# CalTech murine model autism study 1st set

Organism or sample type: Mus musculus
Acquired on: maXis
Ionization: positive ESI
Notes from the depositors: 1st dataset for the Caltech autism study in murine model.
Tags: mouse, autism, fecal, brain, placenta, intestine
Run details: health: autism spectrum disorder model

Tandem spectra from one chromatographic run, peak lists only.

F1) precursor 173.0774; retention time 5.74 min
125.9615 (10), 133.9284 (6), 151.9374 (5), 167.9705 (19), 173.0777 (100)

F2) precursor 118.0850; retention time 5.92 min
98.9826 (5), 118.0845 (100)

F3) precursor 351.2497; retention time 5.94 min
91.0553 (9), 93.0754 (13), 125.1292 (7), 135.9930 (13), 207.9459 (9), 216.8644 (9), 234.9250 (9), 235.0185 (9), 259.0067 (10), 267.2662 (10), 270.9232 (10), 291.1363 (8), 310.1263 (15), 311.1953 (9), 333.1260 (10), 349.1892 (32), 349.2276 (18), 351.2504 (100)

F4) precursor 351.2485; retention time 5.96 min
97.0463 (9), 101.0591 (12), 140.8932 (8), 157.0196 (10), 172.9628 (7), 220.1478 (7), 223.1287 (5), 227.2056 (7), 256.8971 (6), 290.1429 (10), 290.9288 (10), 296.9150 (6), 310.9109 (7), 321.8302 (7), 348.7536 (10), 349.1386 (9), 349.1876 (37), 351.2513 (100)

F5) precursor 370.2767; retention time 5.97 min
85.0283 (9), 93.0689 (9), 107.0859 (10), 156.0907 (5), 165.1657 (9), 173.1265 (6), 225.0161 (6), 229.0283 (8), 274.0580 (6), 284.9604 (6), 289.0403 (6), 307.2460 (7), 340.4064 (8), 348.2411 (7), 348.7403 (8), 353.6982 (6), 368.2343 (11), 370.2773 (100)

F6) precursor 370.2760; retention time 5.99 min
86.0569 (4), 95.0844 (7), 121.1018 (6), 135.0771 (5), 135.0990 (4), 136.0558 (5), 156.9229 (6), 158.1128 (4), 180.9084 (4), 183.0673 (5), 219.0284 (5), 266.2838 (17), 267.1513 (5), 267.2649 (6), 296.8546 (4), 363.0629 (4), 368.4350 (4), 370.2777 (100)

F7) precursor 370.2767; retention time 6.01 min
76.0202 (19), 85.0128 (9), 109.0967 (11), 133.1007 (13), 136.1199 (7), 155.9691 (8), 187.9918 (10), 194.1823 (10), 202.1787 (10), 266.2800 (26), 292.3662 (13), 307.2487 (17), 325.2657 (7), 329.8345 (11), 353.2326 (9), 355.2451 (10), 363.9033 (18), 370.2776 (100)

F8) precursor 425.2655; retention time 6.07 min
101.0695 (3), 121.0975 (2), 171.0076 (2), 184.0783 (2), 209.9346 (2), 221.1132 (2), 233.0002 (2), 272.1971 (3), 312.9664 (2), 317.3573 (2), 330.8700 (2), 343.1270 (2), 349.3038 (2), 356.7324 (2), 366.0036 (2), 369.2970 (2), 384.2433 (2), 425.2647 (100)

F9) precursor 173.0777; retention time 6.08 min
85.0398 (9), 102.9494 (10), 130.9658 (9), 131.0850 (7), 131.9457 (8), 132.8762 (5), 150.9677 (5), 154.9567 (11), 155.0809 (6), 155.9710 (13), 156.8863 (7), 157.9975 (9), 167.9733 (11), 173.0762 (100)

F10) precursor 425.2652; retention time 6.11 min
144.1050 (5), 149.0120 (4), 150.0152 (4), 151.0690 (4), 249.8836 (5), 263.1018 (6), 272.1408 (4), 306.9475 (4), 351.8522 (4), 367.1931 (9), 369.2936 (4), 381.6658 (5), 382.0762 (4), 393.2049 (4), 422.7507 (8), 423.2644 (7), 423.3449 (4), 425.2642 (100)

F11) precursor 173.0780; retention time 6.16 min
117.0735 (23), 119.9460 (8), 125.9504 (7), 128.9892 (12), 131.9299 (9), 132.8904 (10), 148.9433 (7), 149.9525 (5), 154.9507 (9), 167.9413 (7), 173.0759 (100)

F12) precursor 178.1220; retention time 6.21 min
119.0516 (23), 135.9242 (22), 137.9207 (5), 138.0298 (10), 155.9408 (11), 159.9667 (9), 178.1203 (100)

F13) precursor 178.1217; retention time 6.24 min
91.0522 (7), 92.0542 (8), 118.9605 (8), 119.0458 (5), 130.9988 (5), 148.8923 (9), 149.0226 (5), 153.9385 (6), 156.9769 (8), 157.0924 (9), 160.0832 (7), 161.0934 (6), 171.9404 (3), 178.1235 (100)

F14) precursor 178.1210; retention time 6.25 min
91.0545 (10), 133.0675 (8), 135.9227 (12), 138.1012 (6), 152.0204 (7), 153.9447 (7), 158.9645 (9), 167.0191 (10), 172.9498 (11), 178.1194 (100)

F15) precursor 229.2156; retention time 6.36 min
81.0692 (12), 83.0862 (11), 84.0864 (9), 85.0967 (10), 115.0733 (12), 118.9413 (9), 121.0830 (10), 136.9529 (6), 145.9293 (8), 149.1312 (10), 157.9726 (7), 172.0876 (11), 186.9647 (19), 204.1439 (8), 211.1239 (7), 227.1287 (5), 229.2185 (100)

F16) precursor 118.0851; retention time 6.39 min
113.9585 (5), 118.0852 (100)

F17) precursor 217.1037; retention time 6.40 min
132.9909 (15), 133.9292 (11), 134.8930 (6), 151.9651 (7), 174.9002 (12), 174.9533 (6), 205.0038 (8), 217.1039 (100)

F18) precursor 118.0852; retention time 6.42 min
92.9403 (5), 94.9388 (6), 98.0077 (14), 104.9396 (7), 118.0834 (100)

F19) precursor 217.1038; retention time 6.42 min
101.9538 (14), 116.0011 (8), 134.9833 (8), 151.9408 (11), 169.9453 (7), 174.9554 (7), 193.0016 (9), 195.0136 (10), 204.0522 (15), 204.1520 (4), 217.1026 (100)

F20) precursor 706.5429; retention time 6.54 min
124.9984 (4), 148.0914 (4), 166.0902 (3), 183.7922 (4), 184.0735 (100), 185.0824 (7), 201.0126 (3), 264.2607 (4), 287.1540 (4), 355.0016 (4), 366.1460 (4), 508.3619 (4), 565.1783 (7), 597.9297 (6), 645.3804 (5), 689.3654 (4), 704.5383 (6), 706.5416 (33)

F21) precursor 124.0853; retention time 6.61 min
82.0144 (10), 114.0204 (12), 114.9643 (9), 115.9616 (9), 121.0179 (10), 121.0395 (11), 124.0851 (100)

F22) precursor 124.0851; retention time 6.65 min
79.0506 (12), 115.9626 (19), 124.0868 (100)

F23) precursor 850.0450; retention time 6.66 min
117.0684 (15), 155.9748 (16), 184.0746 (32), 207.9958 (19), 234.9155 (11), 276.9669 (11), 292.8807 (10), 323.1485 (12), 330.2460 (10), 364.9594 (12), 391.9343 (14), 512.2476 (11), 563.9644 (18), 597.3398 (11), 676.0065 (18), 808.0048 (100), 809.0115 (21), 850.0537 (30)

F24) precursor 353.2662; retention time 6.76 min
125.0591 (10), 129.0677 (7), 135.1107 (6), 151.0051 (8), 249.1565 (6), 261.8691 (6), 273.1312 (8), 293.8448 (8), 304.1707 (9), 310.3116 (7), 311.1308 (8), 329.1434 (6), 331.7380 (6), 334.8325 (7), 350.7547 (6), 351.2193 (12), 351.2621 (8), 353.2634 (100)

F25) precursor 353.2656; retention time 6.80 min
114.0388 (3), 147.0839 (2), 148.0833 (3), 159.0101 (2), 179.0296 (2), 185.1544 (2), 190.1124 (3), 213.8510 (3), 216.0266 (2), 219.2063 (3), 238.0679 (2), 249.9368 (3), 313.2895 (2), 331.2971 (4), 350.7599 (3), 351.2650 (7), 351.6696 (2), 353.2666 (100)

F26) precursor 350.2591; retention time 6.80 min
112.0232 (13), 127.9503 (12), 136.0613 (12), 149.0142 (7), 152.0785 (8), 239.2380 (24), 240.2351 (10), 266.9426 (9), 295.1913 (8), 313.2052 (13), 313.2697 (28), 314.2042 (7), 314.2744 (25), 329.2372 (11), 331.2155 (41), 331.2795 (33), 332.2869 (11), 350.2572 (100)

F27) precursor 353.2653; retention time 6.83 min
99.0613 (8), 114.9498 (8), 135.0006 (9), 159.0007 (6), 186.1366 (8), 226.0566 (7), 237.1907 (7), 268.2697 (7), 292.2046 (8), 295.9758 (8), 315.0534 (8), 329.1465 (8), 331.3047 (10), 334.2139 (7), 351.1310 (11), 351.1829 (12), 351.2325 (100), 353.2674 (61)

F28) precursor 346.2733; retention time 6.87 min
85.0615 (55), 109.0292 (61), 133.1001 (71), 143.0861 (55), 161.0952 (82), 171.1178 (79), 174.0387 (63), 181.0992 (53), 203.1464 (53), 212.1522 (53), 227.0565 (100), 233.1180 (68), 257.1295 (53), 267.2154 (66), 314.1812 (84), 327.1251 (84), 331.2428 (68), 344.3089 (97)

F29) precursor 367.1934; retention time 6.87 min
117.0929 (8), 131.0643 (6), 133.1044 (13), 135.1116 (8), 157.0953 (8), 187.0751 (6), 188.0363 (6), 197.0465 (5), 207.0607 (5), 209.0766 (6), 235.1682 (5), 323.1526 (7), 329.2535 (8), 333.0537 (6), 349.7695 (8), 365.1294 (8), 365.3342 (6), 367.1918 (100)

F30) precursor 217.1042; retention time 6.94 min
119.0764 (5), 133.9287 (10), 133.9674 (10), 153.9362 (10), 182.9676 (10), 185.0489 (7), 188.0757 (15), 193.9960 (10), 198.0091 (10), 217.1044 (100)

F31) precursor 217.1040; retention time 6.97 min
81.0696 (9), 112.0086 (12), 133.9284 (13), 139.9655 (12), 158.0764 (8), 174.9485 (5), 192.9646 (8), 198.0764 (9), 217.1047 (100)

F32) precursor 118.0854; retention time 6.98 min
100.9157 (4), 118.0844 (100)

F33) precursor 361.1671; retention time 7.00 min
140.9825 (13), 142.9992 (11), 157.0141 (13), 166.9954 (17), 169.0182 (9), 181.0143 (16), 186.9940 (11), 189.0046 (23), 190.9974 (19), 200.9973 (12), 217.0249 (9), 223.0235 (12), 229.0364 (30), 231.0316 (15), 237.0380 (11), 263.0605 (18), 359.1610 (29), 361.1662 (100)

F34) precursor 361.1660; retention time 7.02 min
130.9982 (20), 149.0052 (19), 155.9846 (23), 156.9956 (26), 157.0170 (21), 169.0099 (26), 179.0117 (25), 181.0127 (20), 185.0059 (32), 191.0149 (21), 199.0043 (32), 213.0233 (23), 225.0426 (22), 227.0324 (21), 229.0434 (25), 239.0301 (25), 359.1645 (78), 361.1667 (100)

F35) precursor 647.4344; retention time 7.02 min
81.0714 (3), 89.0942 (3), 175.0767 (3), 215.0726 (2), 223.0624 (2), 298.9616 (3), 327.2125 (3), 342.8073 (4), 343.1128 (3), 343.1931 (100), 344.1994 (26), 345.2211 (2), 352.8228 (2), 361.1548 (3), 361.2080 (40), 362.2098 (22), 363.2083 (3), 559.8483 (2)

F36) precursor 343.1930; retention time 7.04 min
155.9313 (14), 185.1317 (10), 207.1406 (15), 230.9088 (11), 242.9388 (7), 247.0999 (7), 257.1707 (11), 277.0520 (5), 277.9419 (10), 282.2731 (7), 282.8312 (10), 295.0912 (9), 301.1158 (9), 316.8903 (7), 325.2682 (12), 327.2043 (13), 341.6842 (10), 343.1909 (100)

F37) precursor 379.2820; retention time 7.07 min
133.0346 (6), 138.9823 (6), 143.9591 (12), 170.0032 (8), 173.0108 (10), 197.9137 (7), 211.0462 (13), 295.0904 (8), 305.8065 (8), 311.1903 (10), 329.9011 (8), 334.1696 (12), 337.1813 (9), 337.2057 (28), 339.1729 (7), 377.1006 (5), 379.2845 (100)

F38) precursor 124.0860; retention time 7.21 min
96.0316 (8), 97.0751 (12), 99.9495 (13), 116.9715 (7), 124.0848 (100)

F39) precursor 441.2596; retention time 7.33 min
164.0804 (8), 169.0191 (8), 222.0575 (9), 227.1830 (7), 240.8459 (6), 265.1258 (5), 296.0306 (5), 299.1077 (6), 315.1854 (7), 323.1413 (5), 338.1959 (5), 340.0043 (6), 373.9419 (8), 394.7795 (6), 395.2462 (7), 416.9610 (4), 426.7683 (6), 441.2616 (100)

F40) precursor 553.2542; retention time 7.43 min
117.9623 (5), 120.0956 (4), 133.9729 (4), 134.0656 (4), 184.0715 (5), 264.1331 (4), 308.0768 (4), 315.1869 (5), 341.2902 (4), 376.9708 (4), 380.9807 (5), 391.8647 (6), 481.4715 (5), 510.0007 (4), 528.0087 (4), 531.3442 (4), 539.4994 (7), 553.2575 (100)

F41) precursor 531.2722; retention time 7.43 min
105.0631 (5), 115.0517 (4), 119.0845 (100), 120.0857 (23), 133.0676 (6), 212.8469 (4), 237.1547 (5), 243.0980 (4), 263.1252 (14), 269.8697 (5), 382.2055 (6), 397.2052 (9), 403.0055 (5), 411.1601 (4), 463.8421 (5), 487.0843 (5), 511.0736 (5), 531.2714 (36)

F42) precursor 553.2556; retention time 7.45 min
118.0667 (4), 136.9591 (3), 137.0547 (4), 137.9640 (3), 247.9389 (4), 265.1295 (3), 318.9045 (4), 335.0422 (4), 351.2557 (4), 387.0884 (4), 399.1993 (4), 419.1788 (7), 420.1892 (3), 443.9754 (4), 521.0184 (4), 533.2833 (4), 536.9974 (7), 553.2581 (100)

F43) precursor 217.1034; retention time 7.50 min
110.9418 (11), 117.0604 (8), 133.9304 (13), 153.9340 (13), 161.0377 (17), 166.0287 (14), 169.9456 (10), 187.1745 (18), 190.9960 (10), 192.9032 (12), 201.1287 (7), 210.9155 (9), 217.1034 (100)

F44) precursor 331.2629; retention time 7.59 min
81.0684 (9), 95.0829 (5), 123.1162 (8), 151.1460 (6), 153.0871 (5), 173.1320 (7), 175.1493 (8), 187.1156 (7), 188.1146 (6), 193.1184 (12), 200.0539 (6), 231.2138 (11), 233.1549 (9), 247.1655 (8), 264.0471 (6), 313.2587 (9), 314.2538 (7), 331.2591 (100)

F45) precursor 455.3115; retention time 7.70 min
123.0798 (7), 172.9861 (10), 178.9992 (7), 187.9486 (5), 216.9918 (5), 278.9711 (8), 279.1079 (6), 307.1486 (6), 309.1375 (5), 311.1612 (6), 329.1600 (8), 332.2130 (10), 373.2448 (8), 415.2049 (6), 432.1159 (6), 452.4267 (6), 453.3470 (7), 455.3125 (100)

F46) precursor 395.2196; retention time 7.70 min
112.9909 (19), 130.9984 (21), 173.0077 (49), 174.9919 (38), 189.0020 (35), 190.0064 (17), 195.0661 (27), 199.0035 (35), 209.0868 (21), 331.1746 (29), 333.1708 (25), 349.1901 (69), 350.9096 (17), 351.1861 (40), 367.1952 (100), 368.2038 (21), 372.2037 (65), 374.2028 (41)

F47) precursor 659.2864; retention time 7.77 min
167.0312 (11), 180.9095 (11), 256.0865 (20), 274.0233 (10), 274.0962 (21), 292.0985 (12), 327.1636 (8), 344.1539 (8), 380.9920 (9), 432.9443 (9), 498.1904 (11), 524.0475 (10), 526.0272 (13), 619.9305 (9), 638.9932 (9), 640.3226 (9), 657.3994 (15), 659.2910 (100)

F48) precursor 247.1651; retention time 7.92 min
80.9499 (17), 124.0871 (100), 125.0894 (15), 139.9914 (8), 174.1007 (12), 203.1303 (16), 206.1395 (13), 211.9288 (9), 212.1400 (9), 214.8767 (6), 245.1566 (5), 245.2819 (9), 247.1634 (21)

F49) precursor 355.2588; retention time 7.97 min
77.0068 (6), 80.9485 (7), 86.0511 (6), 113.0810 (7), 117.0719 (6), 133.0810 (5), 185.0112 (7), 225.0762 (6), 261.1121 (9), 274.8898 (12), 299.0909 (7), 307.8077 (6), 312.7841 (7), 313.2651 (11), 331.3058 (34), 353.1834 (11), 353.2602 (18), 355.2620 (100)

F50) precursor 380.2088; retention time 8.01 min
153.0231 (17), 167.0391 (23), 174.9850 (17), 185.0090 (47), 189.0042 (98), 195.0687 (16), 213.0407 (35), 231.0656 (15), 233.0817 (17), 240.0586 (17), 265.1492 (16), 269.1034 (18), 279.0847 (16), 339.1766 (43), 341.1761 (31), 357.1920 (100), 359.1876 (44), 378.2416 (25)

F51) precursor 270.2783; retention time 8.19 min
116.1221 (12), 160.9867 (9), 187.9919 (13), 189.1109 (11), 196.0011 (10), 237.2858 (5), 270.2783 (100)

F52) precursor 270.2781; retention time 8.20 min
90.0515 (11), 95.1282 (10), 133.0729 (9), 171.1013 (9), 187.9746 (7), 211.1169 (10), 247.8917 (11), 254.8846 (6), 270.2815 (100)

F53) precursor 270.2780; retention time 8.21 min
82.9447 (8), 114.9703 (8), 144.9628 (10), 168.0772 (10), 168.1667 (8), 190.1046 (12), 270.2808 (100)

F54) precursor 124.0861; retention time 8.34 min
81.0488 (12), 83.0211 (9), 83.0523 (5), 124.0845 (100)

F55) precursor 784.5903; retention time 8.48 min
124.9961 (3), 134.0901 (2), 146.9810 (5), 184.0720 (100), 185.0760 (14), 264.2693 (2), 281.9720 (2), 523.3571 (3), 572.6257 (2), 599.4894 (3), 599.5264 (2), 600.5080 (2), 721.5049 (3), 780.4771 (2), 780.5419 (3), 781.4985 (2), 781.5587 (3), 782.5605 (9)

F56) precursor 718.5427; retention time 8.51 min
97.0991 (9), 172.0631 (8), 184.0740 (93), 227.1643 (6), 264.2697 (23), 274.0861 (19), 282.2746 (8), 292.1005 (8), 312.1940 (8), 313.2771 (8), 496.3416 (10), 520.5134 (12), 526.2883 (8), 531.3795 (8), 577.5212 (100), 578.5219 (43), 579.5201 (7), 718.5388 (99)

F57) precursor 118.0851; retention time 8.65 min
76.9306 (4), 94.9462 (6), 108.0039 (11), 118.0845 (100)

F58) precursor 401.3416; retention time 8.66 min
95.0843 (8), 131.0805 (8), 133.1069 (9), 137.1338 (8), 145.0984 (8), 161.0841 (7), 175.1154 (9), 177.1269 (7), 191.1366 (8), 195.1210 (10), 216.9775 (8), 255.0575 (9), 277.9817 (12), 327.9121 (10), 331.2255 (12), 383.3324 (10), 399.3162 (8), 401.3380 (100)

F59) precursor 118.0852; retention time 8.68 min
115.9518 (11), 118.0862 (100)

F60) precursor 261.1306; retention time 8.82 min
173.0952 (9), 190.9585 (7), 192.1348 (6), 205.1227 (9), 211.9599 (4), 219.1543 (7), 236.8672 (5), 261.1284 (100)
